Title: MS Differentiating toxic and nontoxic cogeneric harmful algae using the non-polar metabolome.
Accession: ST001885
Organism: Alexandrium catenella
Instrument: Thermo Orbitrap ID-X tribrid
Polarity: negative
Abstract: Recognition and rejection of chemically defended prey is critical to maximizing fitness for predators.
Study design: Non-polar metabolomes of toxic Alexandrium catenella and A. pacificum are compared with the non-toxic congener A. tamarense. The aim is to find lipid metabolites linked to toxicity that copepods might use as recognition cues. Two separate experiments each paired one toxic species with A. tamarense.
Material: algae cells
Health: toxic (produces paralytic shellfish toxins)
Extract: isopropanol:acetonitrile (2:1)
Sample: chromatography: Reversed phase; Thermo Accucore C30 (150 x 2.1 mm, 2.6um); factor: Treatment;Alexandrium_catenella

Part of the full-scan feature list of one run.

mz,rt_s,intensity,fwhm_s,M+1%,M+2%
583.038,273,9.6e4,10,-,-
521.470,273,9.3e4,6,-,-
769.468,274,1.9e5,9,-,-
1323.941,274,1.1e5,4,95,-
531.027,274,9.2e4,37,-,-
845.546,275,3.1e5,6,-,-
1269.950,275,1.9e5,5,98,43
781.519,275,1.9e5,6,44,-
1601.166,275,1.3e5,8,103,69
1139.729,275,1.0e5,6,83,-
639.484,275,8.9e4,4,-,-
647.500,275,4.5e5,5,39,-
761.494,275,1.8e5,7,-,-
1295.024,275,1.6e5,3,103,33
868.577,275,1.2e5,3,-,-
790.560,275,1.1e5,3,-,-
519.027,275,1.0e5,7,-,-
593.082,275,9.7e4,9,-,-
1502.087,276,3.0e5,4,74,32
909.517,276,2.5e5,6,47,-
592.494,276,2.1e5,6,45,-
965.492,276,1.2e5,3,78,-
703.503,276,1.0e5,6,58,-
827.510,276,9.6e4,4,53,-
698.490,276,9.4e4,4,-,-
1839.190,276,9.2e4,3,96,-
1766.957,277,8.8e4,6,-,-
831.501,277,8.8e4,4,59,-
807.483,277,3.4e5,5,59,-
690.492,277,2.6e5,5,58,-
790.532,277,2.1e5,6,50,-
612.476,277,2.1e5,5,44,-
736.483,277,2.0e5,4,50,-
1018.653,277,1.6e5,12,39,-
727.496,277,1.6e5,6,45,-
830.564,277,1.3e5,4,-,-
683.477,277,1.2e5,4,-,-
823.550,277,9.8e4,3,-,-
798.610,278,3.3e5,4,44,-
1132.627,278,2.5e5,4,63,34
770.472,278,1.0e5,8,-,-
578.479,278,2.8e5,12,45,-
867.545,278,1.8e5,4,50,-
789.529,278,1.4e5,4,-,-
892.541,278,9.3e4,3,-,-
415.001,278,8.7e4,44,-,-
901.566,279,1.4e5,4,56,-
893.544,279,8.6e4,7,-,-
849.573,280,2.3e5,5,52,-
852.584,280,1.4e5,6,42,-
803.528,280,1.2e5,3,53,-
742.505,281,1.2e5,7,68,-
862.524,281,8.6e4,4,-,-
748.446,282,1.7e5,5,58,-
630.507,282,1.4e5,5,-,-
738.418,282,1.3e5,5,38,32
751.444,282,1.2e5,4,-,-
706.480,282,1.1e5,7,-,-
635.500,282,9.7e4,6,-,-
749.518,282,9.7e4,6,-,-
715.568,282,9.0e4,4,-,-
643.846,282,8.8e4,2,-,-
742.530,282,8.7e4,3,-,-
720.451,282,8.4e4,6,-,-
760.504,282,5.1e5,6,45,-
703.527,282,3.2e5,5,53,-
1347.055,282,2.7e5,3,74,38
1656.163,282,2.4e5,4,134,68
780.521,282,2.0e5,7,-,-
719.518,282,1.9e5,4,-,-
798.511,282,1.9e5,5,42,-
173.435,282,1.7e5,7,-,-
1259.747,282,1.5e5,4,72,-
896.699,282,1.4e5,4,57,-
1170.004,282,1.3e5,3,80,-
1320.031,282,1.3e5,4,114,-
951.513,282,1.2e5,4,64,-
595.021,282,8.5e4,14,-,-
784.496,283,2.7e5,6,51,-
580.494,283,1.5e5,8,44,-
1817.549,283,1.5e5,3,117,54
1206.037,283,1.3e5,3,-,-
811.519,283,1.0e5,7,-,-
844.534,283,9.5e4,8,-,-
603.511,283,3.8e5,4,-,-
1055.649,283,2.3e5,6,-,-
673.521,283,2.0e5,6,30,-
748.515,283,1.8e5,7,-,-
1213.029,283,1.7e5,4,-,-
746.541,283,1.5e5,6,-,-
656.506,283,1.4e5,7,52,-
1168.952,283,1.1e5,4,-,-
1865.945,283,1.0e5,17,-,-
812.526,283,9.2e4,6,-,-
600.453,284,4.6e5,5,25,-
669.436,284,2.9e5,5,32,-
1074.621,284,2.4e5,8,67,-
788.495,284,1.4e5,6,-,-
937.611,284,1.2e5,5,60,-
1100.992,284,1.0e5,3,71,-
